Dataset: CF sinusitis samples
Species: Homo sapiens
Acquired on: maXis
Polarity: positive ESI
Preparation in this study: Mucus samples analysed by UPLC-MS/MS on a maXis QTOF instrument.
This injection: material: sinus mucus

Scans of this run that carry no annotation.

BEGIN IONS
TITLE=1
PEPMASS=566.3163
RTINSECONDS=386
104.107 100
105.110 17
141.156 10
180.957 12
198.966 7
202.978 10
218.972 7
247.249 7
264.058 10
267.959 7
268.028 7
286.035 8
295.052 7
297.065 8
328.754 9
336.861 7
342.140 9
405.201 7
417.708 7
435.206 7
453.149 8
461.231 45
465.380 9
468.748 7
469.256 9
469.770 8
485.278 12
491.281 8
507.226 7
509.255 7
510.304 8
520.858 9
528.311 9
533.318 9
542.596 10
566.310 7
END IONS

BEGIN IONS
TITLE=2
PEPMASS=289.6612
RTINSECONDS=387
104.108 56
110.977 68
112.988 49
118.922 55
136.932 96
139.031 69
140.960 55
148.972 64
149.037 85
158.015 61
159.057 65
164.947 51
173.123 52
179.038 73
180.949 80
181.105 73
184.074 61
192.960 60
198.970 85
205.915 56
206.924 55
209.929 61
210.961 92
214.012 49
222.898 58
228.985 53
234.941 51
235.931 71
252.957 100
255.020 60
256.008 59
260.914 51
267.940 59
270.173 65
END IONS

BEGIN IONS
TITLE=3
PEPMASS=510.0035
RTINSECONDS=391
104.106 37
155.069 28
184.073 70
185.072 41
216.986 46
221.133 29
232.113 32
236.215 42
288.931 28
304.879 34
334.869 29
354.888 32
358.071 40
364.243 56
371.166 39
378.963 38
384.832 34
390.093 33
396.772 29
420.833 36
423.282 30
428.818 37
434.820 36
440.056 45
442.464 37
443.235 39
444.833 34
446.854 29
447.229 44
456.221 29
460.832 44
476.284 41
492.340 29
492.866 41
494.816 29
508.281 100
END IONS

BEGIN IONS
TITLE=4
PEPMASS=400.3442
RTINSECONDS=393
119.084 43
148.038 35
176.121 41
184.071 43
196.785 38
209.082 52
210.232 52
218.902 45
240.267 47
256.882 35
257.254 39
263.793 37
269.878 32
275.908 45
276.890 71
283.252 34
294.912 34
297.330 37
304.153 39
304.886 34
309.910 39
319.371 47
324.352 32
327.888 33
331.379 45
336.879 34
341.270 75
342.280 38
344.871 45
358.873 45
358.919 36
359.888 34
366.899 39
380.312 36
384.883 36
400.342 100
END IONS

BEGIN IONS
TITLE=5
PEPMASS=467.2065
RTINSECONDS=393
109.101 14
116.991 12
119.089 14
135.006 13
150.975 16
198.965 90
199.971 14
242.956 34
243.966 20
292.296 19
293.141 14
293.304 16
296.294 12
301.186 12
311.090 52
312.097 22
314.863 12
323.957 16
334.864 23
344.232 13
344.882 21
354.929 12
355.082 100
356.081 24
357.079 17
365.852 12
366.891 14
367.155 12
370.162 13
373.085 12
386.313 12
388.832 12
401.168 13
419.186 29
464.835 12
467.207 35
END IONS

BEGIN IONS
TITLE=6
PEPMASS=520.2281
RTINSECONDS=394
103.064 29
104.111 26
120.968 28
125.006 24
171.086 27
172.976 29
184.073 59
188.106 32
192.962 32
210.962 27
213.067 29
236.936 40
254.948 76
257.104 59
272.965 30
275.118 100
276.124 25
278.957 28
285.147 28
293.127 37
297.069 29
303.112 40
323.090 46
352.011 24
367.082 47
368.078 29
386.833 25
397.391 28
417.979 27
436.822 31
443.482 29
454.955 25
472.781 32
483.215 25
497.209 26
504.334 25
END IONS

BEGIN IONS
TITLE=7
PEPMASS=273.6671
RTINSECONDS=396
104.107 73
112.993 92
118.920 29
136.934 47
139.029 19
140.916 20
148.028 27
149.033 24
154.943 30
158.038 23
161.021 21
165.128 25
166.014 20
172.960 24
180.959 29
184.075 100
192.954 31
196.911 19
198.962 29
202.998 21
210.879 21
210.966 37
212.915 20
212.974 24
213.945 27
218.981 20
222.925 27
226.015 20
229.112 23
230.926 26
233.902 23
240.034 35
252.923 20
257.978 19
259.925 23
260.927 23
END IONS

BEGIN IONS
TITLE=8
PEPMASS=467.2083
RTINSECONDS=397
129.099 27
138.954 40
172.109 40
189.040 31
193.123 37
198.965 54
222.227 28
226.074 26
242.932 42
242.969 35
243.949 32
244.982 36
254.962 29
264.261 31
273.112 29
273.335 32
276.884 26
277.281 34
291.117 29
292.309 32
293.297 28
296.880 28
300.861 31
311.094 72
312.089 29
315.990 33
331.183 29
355.084 100
364.175 29
366.057 34
377.372 36
389.849 28
403.160 36
419.171 29
446.875 29
467.208 86
END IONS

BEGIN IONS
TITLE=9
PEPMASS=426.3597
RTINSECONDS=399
85.027 48
111.117 32
113.942 22
123.118 22
135.117 26
140.920 25
144.105 71
147.103 22
149.132 22
151.144 28
161.135 26
168.152 24
191.106 25
223.064 27
227.137 22
235.082 26
241.147 36
247.251 27
258.877 28
265.908 25
266.258 25
269.178 30
283.189 22
284.197 27
301.870 26
310.131 30
314.895 40
320.090 26
335.850 29
350.832 28
362.237 26
365.855 27
367.288 33
384.165 30
385.168 22
426.359 100
END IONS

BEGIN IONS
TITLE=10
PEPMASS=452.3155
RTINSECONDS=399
98.989 25
133.059 27
142.023 20
143.016 31
155.012 63
185.074 23
210.969 19
279.243 22
279.280 28
280.301 100
281.302 42
285.168 23
298.306 36
300.844 27
310.913 27
313.223 29
316.851 20
320.845 21
322.887 30
332.862 20
344.867 24
358.843 18
358.877 28
370.832 19
375.901 19
379.277 18
385.109 23
392.167 19
405.206 27
405.333 20
416.861 20
423.171 23
426.198 23
428.761 25
434.293 24
447.852 18
END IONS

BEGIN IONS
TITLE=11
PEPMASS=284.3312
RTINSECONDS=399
104.022 24
118.925 27
125.986 26
131.046 25
134.941 23
136.931 70
138.930 21
149.059 20
154.944 23
172.958 24
173.107 22
180.963 27
186.920 27
195.915 31
198.907 25
198.974 22
200.981 25
206.969 20
216.926 30
217.937 20
218.893 20
219.919 30
224.944 25
225.093 20
233.902 26
234.926 20
240.011 23
242.943 28
248.235 26
252.958 22
260.920 28
262.937 30
268.302 20
269.117 22
270.906 20
284.329 100
END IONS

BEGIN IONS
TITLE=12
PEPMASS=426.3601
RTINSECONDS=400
91.056 13
97.100 13
107.085 14
109.106 16
111.079 15
111.115 14
125.145 20
144.102 36
149.135 14
161.127 12
181.159 13
188.932 15
197.090 17
204.993 15
223.906 13
235.894 15
242.921 15
247.242 22
269.176 13
271.338 12
283.188 13
297.210 13
310.285 13
318.880 19
334.840 16
339.129 14
352.874 13
354.873 15
357.860 14
362.923 16
367.285 14
368.288 13
372.363 13
383.167 14
402.174 13
426.358 100
END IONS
